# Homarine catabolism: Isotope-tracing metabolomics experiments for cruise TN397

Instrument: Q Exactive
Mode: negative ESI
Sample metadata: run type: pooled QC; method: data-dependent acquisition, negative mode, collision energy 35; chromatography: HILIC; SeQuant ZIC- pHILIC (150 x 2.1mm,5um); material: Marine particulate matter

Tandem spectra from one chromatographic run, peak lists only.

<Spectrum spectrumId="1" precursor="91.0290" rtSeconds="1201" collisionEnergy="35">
<m_z>50.0024 52.9138 59.0126 59.9661 64.0181 65.0133 74.9896 91.0290</m_z>
<y>40 1 2 3 5 2 33 100</y>
</Spectrum>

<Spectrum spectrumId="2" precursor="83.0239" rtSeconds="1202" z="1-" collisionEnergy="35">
<m_z>57.9548 65.0133 65.9974 68.0004 71.0402 83.0239</m_z>
<y>1 3 1 2 1 100</y>
</Spectrum>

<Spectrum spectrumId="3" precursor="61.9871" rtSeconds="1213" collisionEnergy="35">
<m_z>61.9872 61.9952</m_z>
<y>100 21</y>
</Spectrum>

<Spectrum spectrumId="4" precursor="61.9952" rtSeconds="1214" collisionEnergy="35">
<m_z>61.9612 61.9872 61.9951</m_z>
<y>1 100 21</y>
</Spectrum>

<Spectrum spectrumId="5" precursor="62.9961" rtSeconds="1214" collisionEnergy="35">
<m_z>61.0375 62.9961</m_z>
<y>1 100</y>
</Spectrum>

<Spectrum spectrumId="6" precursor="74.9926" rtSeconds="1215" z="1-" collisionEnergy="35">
<m_z>59.9661 74.9926</m_z>
<y>1 100</y>
</Spectrum>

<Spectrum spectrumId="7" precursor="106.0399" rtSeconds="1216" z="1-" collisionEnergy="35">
<m_z>54.0251 64.0181 65.0133 66.0510 78.8762 79.0289 106.0400</m_z>
<y>1 11 19 1 1 1 100</y>
</Spectrum>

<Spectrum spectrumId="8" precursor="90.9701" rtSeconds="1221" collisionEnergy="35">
<m_z>50.0024 59.9662 64.0055 64.0181 74.9896 90.9702</m_z>
<y>37 3 2 4 34 100</y>
</Spectrum>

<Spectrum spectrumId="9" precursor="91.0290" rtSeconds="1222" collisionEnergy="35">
<m_z>50.0024 59.9661 64.0181 65.0134 74.9896 91.0290</m_z>
<y>41 3 5 3 37 100</y>
</Spectrum>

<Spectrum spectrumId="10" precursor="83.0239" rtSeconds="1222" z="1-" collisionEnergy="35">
<m_z>51.9059 59.0205 65.0133 68.0004 71.0483 80.0808 83.0239</m_z>
<y>1 1 3 3 1 1 100</y>
</Spectrum>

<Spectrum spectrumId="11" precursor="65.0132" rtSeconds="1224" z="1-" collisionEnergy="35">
<m_z>64.0055 64.9859 65.0133</m_z>
<y>5 1 100</y>
</Spectrum>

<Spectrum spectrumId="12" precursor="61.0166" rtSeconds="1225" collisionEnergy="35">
<m_z>60.9919 61.0169</m_z>
<y>100 1</y>
</Spectrum>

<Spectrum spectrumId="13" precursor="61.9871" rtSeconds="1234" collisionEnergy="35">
<m_z>61.9872 61.9952</m_z>
<y>100 22</y>
</Spectrum>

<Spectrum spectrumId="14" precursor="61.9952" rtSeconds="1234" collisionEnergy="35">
<m_z>61.9872 61.9952</m_z>
<y>100 21</y>
</Spectrum>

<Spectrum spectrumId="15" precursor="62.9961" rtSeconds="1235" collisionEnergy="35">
<m_z>56.9962 62.9961</m_z>
<y>1 100</y>
</Spectrum>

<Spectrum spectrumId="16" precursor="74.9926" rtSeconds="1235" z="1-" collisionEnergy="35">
<m_z>59.9661 74.9926</m_z>
<y>1 100</y>
</Spectrum>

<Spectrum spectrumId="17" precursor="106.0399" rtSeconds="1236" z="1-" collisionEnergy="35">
<m_z>64.0181 65.0133 79.0290 106.0400</m_z>
<y>14 18 1 100</y>
</Spectrum>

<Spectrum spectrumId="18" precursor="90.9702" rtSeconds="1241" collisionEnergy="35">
<m_z>50.0024 59.9661 64.0054 64.0180 74.9896 90.9702</m_z>
<y>38 4 2 4 31 100</y>
</Spectrum>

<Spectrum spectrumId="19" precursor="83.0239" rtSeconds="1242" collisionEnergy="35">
<m_z>61.0154 65.0133 65.9972 68.0004 83.0239</m_z>
<y>1 4 1 2 100</y>
</Spectrum>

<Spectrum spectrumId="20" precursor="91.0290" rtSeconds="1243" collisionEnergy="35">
<m_z>50.0024 50.9571 59.9661 64.0180 65.0132 74.9896 91.0290</m_z>
<y>47 1 4 5 2 35 100</y>
</Spectrum>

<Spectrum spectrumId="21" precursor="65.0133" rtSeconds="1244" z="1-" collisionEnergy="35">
<m_z>64.0055 64.9852 65.0133 65.0406</m_z>
<y>5 1 100 1</y>
</Spectrum>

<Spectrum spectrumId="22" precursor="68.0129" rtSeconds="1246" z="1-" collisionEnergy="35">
<m_z>50.0024 65.9974 68.0130</m_z>
<y>68 5 100</y>
</Spectrum>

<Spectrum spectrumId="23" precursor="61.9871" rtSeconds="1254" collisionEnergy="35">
<m_z>61.9872 61.9952</m_z>
<y>100 22</y>
</Spectrum>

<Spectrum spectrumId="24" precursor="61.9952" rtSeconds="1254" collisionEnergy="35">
<m_z>61.9872 61.9952</m_z>
<y>100 22</y>
</Spectrum>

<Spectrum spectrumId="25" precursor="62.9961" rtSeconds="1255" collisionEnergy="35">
<m_z>62.9961</m_z>
<y>100</y>
</Spectrum>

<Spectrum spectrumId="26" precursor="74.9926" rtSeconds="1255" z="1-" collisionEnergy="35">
<m_z>59.9660 74.9926</m_z>
<y>1 100</y>
</Spectrum>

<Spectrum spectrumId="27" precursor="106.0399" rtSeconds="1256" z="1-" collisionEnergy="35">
<m_z>64.0181 65.0133 79.0290 106.0400</m_z>
<y>13 20 1 100</y>
</Spectrum>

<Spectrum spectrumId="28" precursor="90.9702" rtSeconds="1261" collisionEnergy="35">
<m_z>50.0024 50.0274 58.9898 59.9661 64.0181 65.0132 74.9896 90.9702</m_z>
<y>37 1 1 4 5 2 32 100</y>
</Spectrum>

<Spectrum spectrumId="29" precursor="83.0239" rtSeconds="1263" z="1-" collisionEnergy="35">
<m_z>65.0133 68.0004 83.0239</m_z>
<y>2 2 100</y>
</Spectrum>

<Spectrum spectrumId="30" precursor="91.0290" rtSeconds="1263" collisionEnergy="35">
<m_z>50.0024 50.0668 51.9296 59.9661 64.0055 64.0180 65.0134 65.8825 65.9646 74.9896 75.9610 84.8780 91.0290</m_z>
<y>39 1 1 2 3 3 3 1 2 33 2 1 100</y>
</Spectrum>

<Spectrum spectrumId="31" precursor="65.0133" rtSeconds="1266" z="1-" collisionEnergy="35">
<m_z>64.0055 65.0133</m_z>
<y>5 100</y>
</Spectrum>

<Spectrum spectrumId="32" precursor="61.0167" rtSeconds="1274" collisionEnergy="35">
<m_z>60.9669 60.9919 61.0161</m_z>
<y>1 100 1</y>
</Spectrum>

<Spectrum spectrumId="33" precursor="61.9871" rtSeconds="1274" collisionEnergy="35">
<m_z>61.9612 61.9872 61.9952</m_z>
<y>1 100 23</y>
</Spectrum>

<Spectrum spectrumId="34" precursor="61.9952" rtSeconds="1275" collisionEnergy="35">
<m_z>61.9608 61.9872 61.9952</m_z>
<y>1 100 22</y>
</Spectrum>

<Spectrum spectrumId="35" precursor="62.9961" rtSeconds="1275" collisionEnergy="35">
<m_z>62.9694 62.9962 63.0221</m_z>
<y>1 100 1</y>
</Spectrum>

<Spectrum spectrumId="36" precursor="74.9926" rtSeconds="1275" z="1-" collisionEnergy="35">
<m_z>74.9584 74.9926</m_z>
<y>1 100</y>
</Spectrum>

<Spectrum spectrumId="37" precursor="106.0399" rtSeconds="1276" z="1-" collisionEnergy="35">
<m_z>64.0181 65.0133 66.0725 74.9662 79.0290 106.0400</m_z>
<y>13 18 1 1 1 100</y>
</Spectrum>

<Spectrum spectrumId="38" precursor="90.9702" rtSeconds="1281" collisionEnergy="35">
<m_z>50.0024 59.9661 64.0181 74.9896 75.0969 90.9702</m_z>
<y>32 3 4 30 1 100</y>
</Spectrum>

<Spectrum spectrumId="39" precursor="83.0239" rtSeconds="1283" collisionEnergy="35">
<m_z>52.9146 55.0057 56.0002 57.0721 65.0133 65.9973 68.0004 75.8868 83.0239</m_z>
<y>1 1 1 1 2 1 2 1 100</y>
</Spectrum>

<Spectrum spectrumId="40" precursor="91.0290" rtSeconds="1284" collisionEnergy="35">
<m_z>50.0024 59.0126 59.9660 64.0181 74.9896 91.0290</m_z>
<y>40 2 4 4 31 100</y>
</Spectrum>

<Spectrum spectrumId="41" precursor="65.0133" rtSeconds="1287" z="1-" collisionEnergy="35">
<m_z>64.0055 64.9864 65.0133 65.0412</m_z>
<y>5 1 100 1</y>
</Spectrum>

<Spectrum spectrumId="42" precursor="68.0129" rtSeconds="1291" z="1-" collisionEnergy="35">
<m_z>50.0024 65.9973 68.0130</m_z>
<y>78 4 100</y>
</Spectrum>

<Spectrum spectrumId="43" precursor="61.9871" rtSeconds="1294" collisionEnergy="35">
<m_z>61.9615 61.9872 61.9952</m_z>
<y>1 100 21</y>
</Spectrum>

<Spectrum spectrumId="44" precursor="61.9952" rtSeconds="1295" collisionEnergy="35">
<m_z>61.9615 61.9872 61.9952</m_z>
<y>1 100 22</y>
</Spectrum>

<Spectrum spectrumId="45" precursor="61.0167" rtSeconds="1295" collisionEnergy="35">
<m_z>60.9669 60.9919 61.0160</m_z>
<y>1 100 1</y>
</Spectrum>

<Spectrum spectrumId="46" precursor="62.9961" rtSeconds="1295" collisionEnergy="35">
<m_z>62.9691 62.9961 63.0224</m_z>
<y>1 100 1</y>
</Spectrum>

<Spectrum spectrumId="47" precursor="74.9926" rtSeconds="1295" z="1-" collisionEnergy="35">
<m_z>74.9587 74.9926 75.0276</m_z>
<y>1 100 1</y>
</Spectrum>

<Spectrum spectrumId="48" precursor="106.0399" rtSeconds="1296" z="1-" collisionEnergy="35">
<m_z>59.9850 59.9954 64.0181 65.0133 106.0400</m_z>
<y>1 1 14 18 100</y>
</Spectrum>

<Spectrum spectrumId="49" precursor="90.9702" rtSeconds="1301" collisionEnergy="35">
<m_z>50.0024 50.9195 56.8974 59.9661 64.0181 74.9896 75.9610 90.9702</m_z>
<y>38 1 1 2 4 30 2 100</y>
</Spectrum>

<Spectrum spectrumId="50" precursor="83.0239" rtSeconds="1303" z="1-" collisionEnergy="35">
<m_z>65.0133 65.8891 65.9972 68.0004 83.0239</m_z>
<y>2 1 1 2 100</y>
</Spectrum>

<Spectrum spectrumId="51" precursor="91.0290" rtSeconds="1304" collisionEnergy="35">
<m_z>50.0024 55.0425 59.9660 63.0325 64.0181 65.0133 74.9896 87.0175 91.0290</m_z>
<y>47 2 3 2 7 2 30 1 100</y>
</Spectrum>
